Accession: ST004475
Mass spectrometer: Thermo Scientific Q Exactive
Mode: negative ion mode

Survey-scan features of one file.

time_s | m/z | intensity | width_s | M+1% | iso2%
369 | 118.051 | 3.1e6 | 23 | 6 | -
369 | 143.991 | 2.8e6 | 9 | 3 | -
369 | 119.017 | 1.6e6 | 7 | - | -
369 | 74.024 | 4.4e5 | 5 | - | -
369 | 156.028 | 4.1e5 | 12 | - | -
369 | 203.029 | 1.2e6 | 3 | - | -
370 | 147.946 | 2.0e6 | 27 | 4 | 46
371 | 126.905 | 1.2e6 | 6 | - | -
371 | 114.936 | 4.8e5 | 3 | - | -
372 | 103.957 | 6.2e5 | 26 | - | -
373 | 140.964 | 2.1e6 | 3 | - | -
373 | 125.899 | 7.9e5 | 4 | - | -
373 | 140.963 | 6.1e5 | 6 | - | -
374 | 146.966 | 6.6e6 | 6 | - | -
374 | 104.021 | 7.3e5 | 20 | - | -
374 | 165.038 | 4.8e5 | 19 | - | -
375 | 140.964 | 1.7e6 | 7 | - | -
375 | 105.017 | 1.4e6 | 20 | - | -
376 | 134.866 | 4.7e5 | 7 | - | -
376 | 116.929 | 4.4e5 | 15 | - | -
376 | 74.024 | 8.1e5 | 12 | 3 | -
376 | 160.935 | 5.2e5 | 15 | - | -
377 | 156.991 | 1.9e6 | 31 | - | -
377 | 141.071 | 1.1e6 | 3 | - | -
378 | 86.000 | 1.8e6 | 64 | 2 | 12
378 | 114.936 | 7.7e5 | 26 | - | -
379 | 121.030 | 2.1e6 | 43 | - | -
379 | 141.071 | 1.2e6 | 5 | - | -
381 | 234.976 | 6.4e5 | 30 | - | -
383 | 141.070 | 1.0e6 | 8 | 3 | -
385 | 195.051 | 1.1e6 | 12 | 6 | 2
386 | 145.062 | 7.0e6 | 17 | 5 | 1
386 | 217.003 | 2.8e6 | 27 | 6 | 2
386 | 180.923 | 9.7e5 | 14 | 3 | 40
386 | 227.065 | 5.4e5 | 15 | 7 | -
386 | 127.051 | 4.2e5 | 17 | 7 | -
386 | 87.009 | 4.2e5 | 170 | - | -
387 | 136.863 | 7.9e5 | 16 | - | -
387 | 146.908 | 7.5e5 | 60 | - | -
387 | 201.025 | 5.2e5 | 27 | 9 | -
387 | 134.866 | 3.2e6 | 8 | - | -
387 | 132.868 | 3.1e6 | 15 | - | -
388 | 117.020 | 6.2e6 | 9 | 5 | 1
388 | 155.874 | 6.4e5 | 14 | - | -
389 | 75.008 | 1.0e6 | 45 | 2 | -
390 | 141.071 | 7.4e5 | 6 | - | -
392 | 140.963 | 5.9e5 | 4 | - | -
395 | 145.014 | 1.3e7 | 7 | 6 | 1
395 | 101.024 | 2.9e6 | 7 | 5 | -
396 | 104.035 | 1.9e6 | 22 | 3 | -
396 | 141.070 | 3.9e5 | 2 | - | -
398 | 141.071 | 3.8e5 | 5 | - | -
399 | 114.936 | 6.6e5 | 5 | - | -
400 | 121.031 | 1.6e6 | 3 | - | -
400 | 141.071 | 4.2e5 | 4 | - | -
402 | 103.004 | 5.0e5 | 14 | - | -
402 | 141.071 | 4.2e5 | 3 | - | -
403 | 141.071 | 4.0e5 | 8 | - | -
404 | 115.004 | 2.0e6 | 7 | 5 | -
407 | 121.031 | 2.2e6 | 51 | - | -
407 | 242.080 | 9.5e5 | 14 | 7 | -
407 | 316.117 | 2.4e6 | 14 | 10 | 2
408 | 121.031 | 1.8e6 | 2 | - | -
409 | 140.963 | 4.3e5 | 20 | - | -
410 | 141.071 | 4.1e5 | 3 | - | -
411 | 114.936 | 6.6e5 | 9 | - | -
411 | 131.083 | 4.0e5 | 16 | 6 | -
411 | 121.030 | 2.1e6 | 18 | - | -
412 | 174.088 | 3.8e5 | 17 | 8 | -
415 | 251.071 | 1.3e6 | 7 | 8 | 4
416 | 126.905 | 7.4e5 | 210 | - | -
423 | 214.049 | 2.4e6 | 16 | - | -
423 | 131.035 | 3.9e5 | 51 | - | -
424 | 141.071 | 4.0e5 | 11 | - | -
425 | 188.056 | 1.7e6 | 7 | 7 | 1
426 | 140.963 | 3.9e5 | 2 | - | -
428 | 401.130 | 9.1e5 | 15 | 15 | -
432 | 117.020 | 8.0e6 | 8 | 5 | 1
432 | 121.030 | 2.2e6 | 26 | - | -
432 | 73.029 | 8.2e5 | 26 | 4 | -
432 | 179.056 | 9.7e5 | 15 | 6 | -
432 | 182.988 | 7.9e5 | 564 | - | -
432 | 141.071 | 3.8e5 | 9 | - | -
433 | 239.077 | 7.0e5 | 14 | 10 | -
434 | 105.017 | 5.6e5 | 131 | - | -
434 | 140.963 | 3.8e5 | 3 | - | -
435 | 147.030 | 8.8e5 | 11 | 6 | -
440 | 141.071 | 3.8e5 | 3 | - | -
443 | 134.865 | 2.0e6 | 24 | - | -
443 | 140.964 | 3.8e5 | 7 | - | -
445 | 103.004 | 8.8e5 | 62 | - | -
448 | 121.030 | 2.2e6 | 44 | - | -
450 | 146.046 | 1.7e7 | 12 | 6 | 1
450 | 128.035 | 1.6e6 | 14 | 5 | -
451 | 102.056 | 2.0e6 | 14 | 5 | -
451 | 168.028 | 7.4e5 | 20 | - | -
453 | 98.025 | 6.4e6 | 15 | 5 | -
454 | 141.071 | 3.7e5 | 12 | - | -
459 | 133.014 | 2.1e7 | 21 | 5 | 1
459 | 115.004 | 1.4e6 | 21 | 4 | -
